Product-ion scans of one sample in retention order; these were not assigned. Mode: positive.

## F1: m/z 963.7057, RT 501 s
# LARGE (>20%)
96.047	127.049	155.146	158.961	166.092	192.112	217.086	226.950	245.160	265.969	286.981	287.200	307.189	321.303	333.170	363.912	395.363	409.250	417.258	447.277	535.319	537.396	617.449	633.456	801.538	858.650	947.410	959.611	959.678	960.173	960.664	961.611	961.662	961.704	961.846	961.898

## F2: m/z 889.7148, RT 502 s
# LARGE (>20%)
114.952	158.966	166.069	177.128	188.093	217.083	226.950	227.133	233.075	245.126	265.142	267.154	283.113	287.166	291.132	335.176	365.131	417.226	419.230	423.233	425.212	447.328	481.364	505.387	531.324	545.359	587.366	603.414	612.394	630.422	645.422	689.443	720.003	885.620	886.624	887.614

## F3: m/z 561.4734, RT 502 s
# LARGE (>20%)
109.064	151.074	159.119	165.086	183.108	190.893	193.095	219.133	249.115	251.118	252.140	253.098	262.243	265.094	276.114	277.139	278.183	280.939	287.914	293.182	302.177	303.149	305.171	306.176	357.157	357.921	360.672	365.146	391.257	442.195	475.252	491.357	507.783	525.314	559.405	559.477

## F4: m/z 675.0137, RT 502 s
# LARGE (>20%)
640.442	640.949	671.481	672.491	673.476
# SMALL (<20%)
137.063	197.979	218.133	223.089	226.224	226.945	265.964	302.983	317.169	347.222	365.143	377.197	379.244	388.332	389.194	391.241	405.930	407.241	411.361	417.217	417.314	418.220	419.246	469.924	538.423	554.096	609.453	639.430	641.447	641.948	672.451

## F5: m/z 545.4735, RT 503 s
# LARGE (>20%)
107.085	261.147	262.146
# SMALL (<20%)
50.941	88.985	121.069	122.845	145.099	148.121	153.166	163.112	165.887	170.215	173.091	177.088	192.893	203.057	207.101	233.074	261.313	263.151	289.167	291.157	333.965	345.247	365.142	369.724	427.306	433.167	440.252	487.424	526.426	542.407	543.388	543.448	543.545

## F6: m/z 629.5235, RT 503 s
# LARGE (>20%)
97.096	174.158	183.095	185.141	203.151	208.072	211.031	226.954	231.253	233.171	249.146	252.892	262.149	289.180	319.183	322.102	345.205	361.203	372.236	375.264	429.281	473.069	487.333	492.393	516.400	531.438	532.452	608.762	609.400	619.406	625.418	625.923	626.439	626.927	627.470	627.751

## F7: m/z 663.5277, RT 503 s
# LARGE (>20%)
233.075	661.468
# SMALL (<20%)
63.014	77.985	109.101	163.072	188.115	196.966	205.044	211.095	219.171	227.956	234.082	235.091	243.929	254.114	279.115	293.185	305.161	310.281	315.170	326.930	345.203	361.218	377.227	399.326	400.981	413.359	415.323	433.295	593.418	630.951	660.441	660.483	660.535	660.986

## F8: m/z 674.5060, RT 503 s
# LARGE (>20%)
226.960	265.961	317.175	417.229	640.446	640.947	641.452	671.456	671.501	672.492
# SMALL (<20%)
129.991	265.142	305.164	314.273	315.159	348.216	366.119	389.226	389.271	391.206	391.247	405.293	411.362	415.211	418.220	419.784	431.360	475.339	516.156	517.382	535.411	563.351	605.447	641.954	672.636	672.979

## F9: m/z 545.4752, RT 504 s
# LARGE (>20%)
261.146
# SMALL (<20%)
72.088	105.071	109.069	113.062	135.118	142.080	145.101	156.094	163.108	210.137	216.837	220.790	221.781	240.130	262.151	263.144	543.400

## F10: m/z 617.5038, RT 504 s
# LARGE (>20%)
261.151	317.182	333.168	333.207	334.173	335.179	615.418
# SMALL (<20%)
57.930	62.895	105.072	121.108	151.071	191.064	223.092	235.182	259.159	276.170	277.149	293.168	303.153	345.188	361.209	363.209	372.409	380.321	473.299	473.372	476.354	496.394	516.880	549.444	559.379	563.497	572.535	573.446	613.260

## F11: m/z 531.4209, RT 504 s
# LARGE (>20%)
121.106	151.040	177.968	181.133	191.075	219.141	223.089	226.946	233.111	245.167	247.095	247.126	248.130	250.133	263.161	267.154	287.193	291.190	333.246	335.129	359.295	377.314	391.340	457.330	463.273	473.381	475.339	487.362	489.388	493.316	515.425	519.496	527.430	529.039	529.412	529.849

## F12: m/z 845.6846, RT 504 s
# LARGE (>20%)
129.990	197.983	226.957	233.083	267.152	277.139	307.155	317.160	335.125	346.198	368.219	417.221	447.332	469.961	487.301	507.366	561.395	573.378	577.365	587.361	588.360	617.423	647.491	652.450	748.022	815.542	841.572	841.893	842.594	842.693	843.093	843.585	843.687	844.094	845.697
# SMALL (<20%)
403.214

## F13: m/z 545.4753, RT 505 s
# LARGE (>20%)
261.146
# SMALL (<20%)
79.057	91.051	95.054	97.065	105.066	109.062	109.099	115.060	120.089	121.095	130.072	145.107	151.074	157.100	161.160	164.125	167.029	215.118	219.937	226.955	235.140	261.040	262.150	263.153	267.167	284.121	287.160	289.181	372.187	443.492	445.395	479.375	536.982	543.123	543.398

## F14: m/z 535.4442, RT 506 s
# LARGE (>20%)
90.973	129.994	155.146	207.095	207.141	221.971	223.132	249.115	261.229	265.964	277.189	290.159	291.180	296.960	329.676	338.118	342.398	365.142	366.181	367.205	385.352	447.244	463.393	470.358	477.361	487.327	487.380	490.357	515.028	517.341	518.382	532.361	532.414	532.893	533.355	533.449

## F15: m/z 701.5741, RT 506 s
# LARGE (>20%)
129.979	158.966	162.136	189.120	219.224	226.951	261.140	279.155	283.143	289.131	361.228	373.239	402.223	415.201	416.213	417.230	417.287	418.223	419.241	423.463	431.281	445.251	448.271	449.282	465.802	543.387	559.022	615.417	641.444	662.469	691.311	697.590	698.459	698.556	699.486	699.594

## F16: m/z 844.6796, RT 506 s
# LARGE (>20%)
207.090	226.956	235.128	263.174	366.204	435.264	444.741	452.283	498.897	535.385	550.367	575.380	586.335	591.334	599.413	629.684	666.478	672.487	789.234	806.472	806.545	814.585	816.555	817.578	819.217	840.359	840.613	841.582	841.685	841.733	841.935	841.983	842.240	842.568	842.597	843.094

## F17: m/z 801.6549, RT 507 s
# LARGE (>20%)
127.078	149.105	158.966	184.897	189.049	215.153	221.124	226.941	251.134	263.123	349.198	361.137	366.158	391.207	394.122	445.268	447.244	447.278	545.300	548.367	561.408	586.827	599.418	601.395	615.419	647.973	657.687	681.459	731.575	736.487	758.512	782.244	785.590	797.526	799.539	799.613

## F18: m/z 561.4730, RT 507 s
# LARGE (>20%)
88.018	99.044	107.044	109.068	136.087	147.044	159.117	184.885	195.095	207.098	219.958	249.112	251.055	251.128	275.120	275.156	279.163	283.173	289.178	301.224	302.181	303.185	357.214	365.142	401.224	437.320	516.374	519.383	534.303	542.303	558.416	558.451	558.496	559.392	559.463	559.907

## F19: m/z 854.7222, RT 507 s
# LARGE (>20%)
182.122	193.001	210.097	220.205	249.146	285.141	345.212	351.220	351.263	359.229	430.926	441.426	454.278	491.282	501.278	515.394	547.395	565.875	571.320	573.407	575.410	583.354	601.330	617.457	647.467	649.464	690.997	719.507	763.295	772.575	836.626	851.568	851.612

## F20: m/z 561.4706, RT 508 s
# LARGE (>20%)
119.082	121.100	212.026	249.112	249.245	250.124	265.959	275.127	276.167	277.137	279.056	357.135	409.267	409.770	431.336	445.274	553.104	558.506	559.398	559.518	561.477
# SMALL (<20%)
96.997	109.062	218.927	247.248	272.025	275.163	277.182	279.176	279.209	281.299	284.115	389.117	452.368	554.378	558.289

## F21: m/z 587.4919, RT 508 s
# LARGE (>20%)
307.184	317.175	318.174	319.199	585.471
# SMALL (<20%)
109.097	119.077	125.100	155.059	161.052	189.093	191.157	218.089	223.101	227.993	233.120	235.125	236.982	249.162	251.125	291.187	295.970	301.150	303.156	305.168	312.127	315.302	331.191	331.691	334.234	351.226	428.471	480.905	505.376	529.456	573.431

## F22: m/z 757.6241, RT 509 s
# LARGE (>20%)
150.100	179.111	205.103	225.104	226.955	231.217	259.061	289.097	307.155	310.117	318.174	342.225	345.202	401.225	402.230	403.055	433.333	435.240	483.277	485.366	488.417	499.278	500.285	501.286	503.289	541.429	601.447	617.389	625.544	666.098	753.517	754.487	754.496	755.530	755.590	755.611

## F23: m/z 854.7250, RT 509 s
# LARGE (>20%)
100.943	134.858	158.964	226.946	233.116	240.136	243.951	245.158	247.092	271.006	283.107	287.170	319.192	375.189	435.235	436.311	445.255	467.292	478.392	499.396	501.274	512.392	514.275	519.859	532.118	538.315	561.426	573.314	601.460	622.420	689.472	699.507	813.496	851.616	852.577	852.597

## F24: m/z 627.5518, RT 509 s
# LARGE (>20%)
217.180	309.715	345.203	345.259	346.207	347.210	411.359	561.409	602.885	624.458	624.629	625.438	625.781	625.930
# SMALL (<20%)
231.105	236.166	263.152	264.179	265.178	283.157	319.008	319.147	343.989	365.150	373.204	377.195	386.251	477.210	498.284	513.400	517.794	557.411	558.403	562.418	594.946	596.399

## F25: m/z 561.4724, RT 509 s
# LARGE (>20%)
99.064	175.122	197.092	209.889	226.952	239.123	249.109	252.880	253.117	259.122	274.153	275.128	275.169	276.127	277.146	279.159	280.171	282.277	282.321	300.262	301.172	302.340	310.306	332.952	379.263	382.839	385.219	391.446	441.990	460.239	474.342	505.863	531.356	554.649	559.397	559.513

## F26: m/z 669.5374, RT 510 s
# LARGE (>20%)
106.966	146.081	158.963	161.797	165.089	217.121	226.950	233.082	265.807	265.965	280.153	289.147	325.200	347.220	361.240	370.344	375.181	392.261	401.227	414.262	415.250	417.222	605.429	628.422	647.426	647.770	655.450	665.913	666.481	666.528	667.120	667.455	667.529

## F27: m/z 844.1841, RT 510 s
# LARGE (>20%)
210.117	226.953	251.124	289.132	296.991	321.175	325.028	331.220	331.745	362.933	365.132	393.116	413.275	415.275	450.264	495.588	555.319	561.398	587.390	659.489	708.974	746.516	773.500	785.501	821.550	822.898	823.231	839.633	840.585	840.815	841.101	841.589	841.670	842.246	842.487	842.605

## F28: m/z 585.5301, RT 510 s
# LARGE (>20%)
81.967	107.972	129.988	133.097	135.119	142.071	145.099	156.079	159.119	163.107	168.020	172.120	176.808	201.143	206.132	207.138	226.956	232.910	236.083	259.173	273.131	301.141	301.181	303.161	305.162	306.225	317.171	317.231	318.173	347.238	411.345	479.392	523.274	583.440	583.458	583.472

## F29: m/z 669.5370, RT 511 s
# LARGE (>20%)
102.931	139.081	161.137	226.950	258.712	265.964	294.946	311.224	311.292	318.170	333.184	342.202	370.714	385.193	391.249	401.222	413.223	413.270	417.225	429.263	434.364	440.728	537.336	545.373	640.442	648.104	656.713	666.246	666.475	666.661	667.486

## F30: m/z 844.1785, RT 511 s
# LARGE (>20%)
121.102	160.905	194.094	214.154	226.952	265.964	307.158	336.189	398.314	498.906	531.387	561.415	603.458	605.340	652.419	669.988	736.493	775.600	785.523	807.596	814.544	818.141	840.355	840.640	841.519	841.576	841.910	842.054	842.241	842.307	842.464	842.577

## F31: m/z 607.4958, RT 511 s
# LARGE (>20%)
98.987	121.104	129.988	142.142	197.075	209.086	261.117	265.145	265.969	267.162	279.162	298.071	302.149	303.153	326.337	330.767	347.201	349.235	362.938	365.207	366.136	411.373	417.298	450.918	539.445	545.424	554.625	559.558	566.413	604.458	605.443	605.533	605.910
# SMALL (<20%)
209.126

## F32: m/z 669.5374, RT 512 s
# LARGE (>20%)
149.033	226.969	231.106	265.984	283.283	317.216	361.260	385.264	389.266	391.274	401.272	415.257	415.357	417.257	491.368	647.481	647.537	648.183	665.544	666.486	666.539	667.527

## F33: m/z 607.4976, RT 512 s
# LARGE (>20%)
129.999	135.130	136.119	145.114	158.978	197.101	197.139	203.196	212.262	226.975	227.976	265.978	267.180	275.226	299.217	321.220	335.245	347.243	363.234	399.297	434.385	496.131	496.375	496.982	505.323	532.612	538.503	546.484	563.404	587.488	588.752	604.479	604.521	604.573	605.490	605.962

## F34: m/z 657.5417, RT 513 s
# LARGE (>20%)
401.265	402.265
# SMALL (<20%)
46.024	144.982	168.824	179.083	205.063	231.224	287.187	317.134	317.206	321.184	327.311	345.225	349.183	365.172	375.215	376.249	377.257	389.252	399.039	399.251	400.996	403.274	404.263	436.750	500.432	519.445	559.709	588.506	631.965	633.823	654.498	654.990	655.104	655.530

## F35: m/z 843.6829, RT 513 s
# LARGE (>20%)
147.093	158.980	167.051	214.181	226.973	265.977	291.208	305.235	341.294	365.175	401.975	410.303	423.802	435.272	457.390	463.231	491.500	527.316	545.508	570.439	573.448	639.974	752.596	753.065	778.648	822.307	822.632	823.327	839.742	840.617	840.656	840.704	841.587	841.667	842.004	842.153

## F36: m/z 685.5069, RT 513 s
# LARGE (>20%)
74.897	205.117	217.142	253.002	261.181	289.165	317.209	341.228	359.253	377.257	385.288	388.428	389.275	401.265	402.263	403.278	405.267	429.293	430.301	471.373	540.461	561.687	572.422	603.452	615.542	617.435	619.483	620.578	640.465	647.530	661.727	668.497	682.512	682.597	682.639	683.818

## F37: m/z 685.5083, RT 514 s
# LARGE (>20%)
377.258	401.278	403.295	429.314	681.661	683.585
# SMALL (<20%)
130.013	143.079	209.102	222.144	289.184	301.244	317.208	333.197	357.425	398.325	402.282	404.275	404.302	405.278	405.310	407.305	427.305	430.320	443.388	505.450	544.458	547.479	599.528	619.518	620.595	624.400	631.536	641.833	665.515	683.677

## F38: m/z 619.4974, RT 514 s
# LARGE (>20%)
158.986	185.868	189.779	209.104	210.114	265.998	267.184	281.278	293.212	321.206	333.204	334.200	335.216	361.276	413.360	435.984	436.229	471.423	487.442	559.540	573.522	601.510	602.204	603.137	614.417	616.484	616.667	617.423	617.513
# SMALL (<20%)
263.162	289.177	419.369	489.209	601.527	611.144	616.522

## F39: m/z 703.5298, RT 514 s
# LARGE (>20%)
226.980	362.972	669.550	670.050	670.551	701.589
# SMALL (<20%)
115.851	227.979	235.194	261.178	265.985	364.980	365.180	366.257	415.262	417.278	520.646	521.336	546.486	551.396	574.504	603.523	607.468	611.999	639.525	645.526	663.542	668.782	671.066	671.561	674.064	687.894	691.268	699.581	701.701	701.938

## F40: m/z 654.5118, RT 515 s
# LARGE (>20%)
401.281	402.280	651.555	651.609	652.545
# SMALL (<20%)
173.178	214.184	226.985	272.227	301.180	343.218	343.305	344.018	354.221	363.219	378.357	400.275	401.363	403.298	410.361	411.424	447.397	487.379	513.015	513.470	516.439	586.487	596.877	613.471	628.671	629.010	631.521	636.509	652.602	652.680	652.830

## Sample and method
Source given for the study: LapTop
MS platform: maXis
Study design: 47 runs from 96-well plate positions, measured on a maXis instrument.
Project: LapTop v2
